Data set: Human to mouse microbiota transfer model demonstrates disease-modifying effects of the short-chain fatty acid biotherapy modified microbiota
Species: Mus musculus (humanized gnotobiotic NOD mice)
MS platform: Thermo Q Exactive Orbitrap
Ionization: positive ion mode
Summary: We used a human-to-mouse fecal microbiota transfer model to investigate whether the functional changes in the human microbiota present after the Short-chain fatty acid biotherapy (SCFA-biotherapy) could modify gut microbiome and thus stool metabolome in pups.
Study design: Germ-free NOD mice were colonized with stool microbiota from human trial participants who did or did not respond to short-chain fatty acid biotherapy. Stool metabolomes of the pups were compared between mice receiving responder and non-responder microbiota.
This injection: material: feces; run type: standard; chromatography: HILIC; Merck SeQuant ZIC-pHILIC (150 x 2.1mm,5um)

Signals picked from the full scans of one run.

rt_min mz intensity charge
18.20 227.1526 9.5e4 -
18.21 340.2942 1.6e5 -
18.28 359.7365 1.2e5 -
18.28 362.2415 1.1e5 -
18.28 195.0659 1.0e5 -
18.29 340.1917 3.0e5 2
18.29 236.8976 2.4e5 -
18.29 212.0619 2.4e5 -
18.29 340.3407 1.6e5 -
18.29 212.1352 1.3e5 -
18.29 453.2397 9.2e4 -
18.31 132.9650 1.0e5 -
18.33 340.7181 1.3e5 -
18.33 343.8961 1.0e5 -
18.37 302.8692 2.7e5 -
18.37 212.0681 1.3e5 -
18.37 476.7978 1.2e5 -
18.41 357.2832 9.7e4 -
18.42 376.8491 9.1e4 -
18.44 180.0448 2.4e5 -
18.44 286.8600 1.6e5 -
18.47 285.2414 4.8e5 2
18.47 453.2783 1.5e5 -
18.47 227.1524 1.1e5 -
18.49 100.1121 2.6e5 -
18.49 326.8524 1.2e5 -
18.55 88.0757 1.8e5 -
18.55 344.8535 1.6e5 -
18.55 410.8254 1.5e5 -
18.55 149.1177 1.2e5 -
18.55 462.8507 9.3e4 -
18.57 220.8873 2.1e5 -
18.57 340.2942 2.1e5 -
18.57 212.1123 1.9e5 -
18.57 340.3391 1.7e5 -
18.57 322.8262 1.4e5 -
18.57 512.7659 1.1e5 -
18.57 428.7936 9.4e4 -
18.58 198.8966 4.1e5 -
18.58 340.1917 2.1e5 -
18.58 212.0621 1.7e5 -
18.58 426.8012 1.6e5 -
18.61 180.8949 2.8e5 -
18.61 548.7337 1.2e5 -
18.61 155.1183 1.2e5 -
18.61 490.7832 9.5e4 -
18.63 212.0679 1.3e5 -
18.63 122.5474 1.2e5 -
18.63 340.8050 1.1e5 -
18.63 412.8181 9.7e4 -
18.63 313.1760 9.1e4 -
18.65 340.8275 3.5e5 -
18.65 100.1122 2.7e5 -
18.65 448.7845 1.2e5 -
18.65 300.8451 1.2e5 -
18.66 306.8517 3.3e5 -
18.66 239.9229 3.1e5 -
18.66 453.2915 1.3e5 -
18.69 297.8980 2.8e5 -
18.69 584.6995 1.3e5 -
18.69 524.7680 1.2e5 -
18.69 638.7028 9.4e4 -
18.71 199.9307 3.0e5 -
18.71 158.9129 1.7e5 -
18.71 360.1817 1.0e5 -
18.71 220.9165 9.2e4 -
18.71 704.6466 9.0e4 -
18.73 284.8699 5.8e5 -
18.73 404.8208 2.9e5 -
18.73 340.1803 1.8e5 -
18.73 540.7367 1.8e5 -
18.73 292.9421 1.7e5 -
18.74 217.9411 1.9e5 -
18.74 240.9062 1.8e5 -
18.74 252.9776 1.2e5 -
18.74 491.8161 1.1e5 -
18.76 257.9327 2.9e5 -
18.76 300.8336 1.1e5 -
18.76 133.0280 1.1e5 -
18.77 382.8377 4.3e5 -
18.77 319.8799 2.7e5 -
18.77 236.9859 1.9e5 -
18.77 518.7541 1.7e5 -
18.77 371.8649 1.0e5 -
18.77 362.2415 9.6e4 -
18.79 218.9750 5.9e5 -
18.79 177.9486 1.7e5 -
18.79 502.7866 1.6e5 -
18.79 264.8833 1.1e5 -
18.81 260.0017 2.5e5 -
18.81 442.7671 1.8e5 -
18.81 376.8204 1.3e5 -
18.81 496.7708 1.2e5 -
18.81 318.8453 1.2e5 -
18.82 240.9571 3.2e5 -
18.82 340.3278 2.4e5 -
18.82 398.8035 2.3e5 -
18.82 212.1288 2.1e5 -
18.82 278.8633 2.0e5 -
18.82 482.7588 1.0e5 -
18.82 417.8477 9.6e4 -
18.82 660.6857 9.3e4 -
18.84 106.0864 6.7e5 1
18.84 340.3415 1.0e5 -
18.84 375.8372 9.7e4 -
18.84 235.9513 9.3e4 -
18.85 420.7837 2.4e5 -
18.85 377.8816 1.0e5 -
18.85 168.0297 9.4e4 -
18.87 212.0610 1.7e5 -
18.87 195.9594 1.3e5 -
18.88 341.8614 2.1e5 -
18.88 340.3162 1.5e5 -
18.88 183.9657 1.4e5 -
18.88 226.1804 9.8e4 -
18.90 229.1815 1.6e5 -
18.90 562.7173 1.3e5 -
18.90 356.8012 1.1e5 -
18.92 254.8628 1.1e5 -
18.93 346.8443 1.9e5 -
18.93 340.7183 1.3e5 -
18.97 374.8029 1.1e5 -
18.98 362.8185 9.5e4 -
19.00 264.8681 1.3e5 -
19.00 212.0577 1.1e5 -
19.01 380.8202 1.5e5 -
19.01 340.1910 1.4e5 -
19.03 204.9136 6.7e5 -
19.03 446.7919 1.1e5 -
19.04 340.3397 1.2e5 -
19.04 612.7148 9.4e4 -
19.06 238.8889 4.5e5 -
19.06 512.7661 1.2e5 -
19.08 270.8852 3.8e5 -
19.08 340.2030 2.1e5 -
19.08 286.8597 2.0e5 -
19.09 216.9071 9.6e4 -
19.12 404.8163 1.1e5 -
19.19 212.0678 1.3e5 -
19.24 320.8344 1.3e5 -
19.24 404.8095 1.0e5 -
19.24 199.1698 9.8e4 -
19.25 324.8601 9.3e4 -
19.27 304.8604 4.9e5 -
19.27 454.8153 1.1e5 -
19.27 326.8520 1.1e5 -
19.27 168.0659 9.3e4 -
19.28 136.1124 2.6e5 -
19.30 199.1285 9.4e4 -
19.40 344.8533 1.8e5 -
19.40 453.2785 1.4e5 -
19.40 376.8490 1.1e5 -
19.40 405.1990 1.1e5 -
19.41 310.8771 2.6e5 -
19.41 340.3403 1.9e5 -
19.41 212.1356 1.4e5 -
19.43 340.1920 2.5e5 2
19.43 212.0615 1.7e5 -
19.43 227.1388 1.3e5 -
19.46 340.3159 2.0e5 -
19.49 318.9003 1.5e5 -
19.51 370.8322 1.7e5 -
19.51 453.4100 1.3e5 -
19.51 227.1993 1.2e5 -
19.52 340.2263 3.1e5 -
19.52 372.2500 1.5e5 -
19.54 476.7975 1.6e5 -
19.54 348.2574 1.2e5 -
19.55 332.2581 9.3e4 -
19.57 215.1756 9.0e4 -
19.59 340.2942 2.0e5 -
19.59 227.1525 9.8e4 -
19.60 301.2070 9.3e4 -
19.62 89.0711 4.3e5 -
19.62 262.1443 9.0e4 -
19.63 413.2882 2.8e5 -
19.65 247.1404 2.4e5 -
19.65 168.0662 1.1e5 -
19.66 274.9105 1.8e5 -
19.66 296.9184 1.7e5 -
19.70 302.5653 1.3e5 -
19.70 341.8617 1.1e5 -
19.71 209.0691 1.4e5 -
19.74 234.9181 4.3e5 -
19.74 312.2178 1.1e5 -
19.74 312.8829 9.2e4 -
19.76 470.7812 1.4e5 -
19.77 212.1288 2.5e5 -
19.79 334.8657 2.0e5 -
19.79 143.0111 1.2e5 -
19.81 102.0340 2.3e5 -
19.81 277.7312 1.4e5 -
19.81 203.1073 1.3e5 -
19.81 111.0394 9.8e4 -
19.82 343.3075 2.2e5 -
19.82 212.0570 1.6e5 -
19.82 426.7996 9.7e4 -
19.84 340.2166 4.0e5 2
19.84 340.3273 2.7e5 -
19.84 453.2783 1.7e5 -
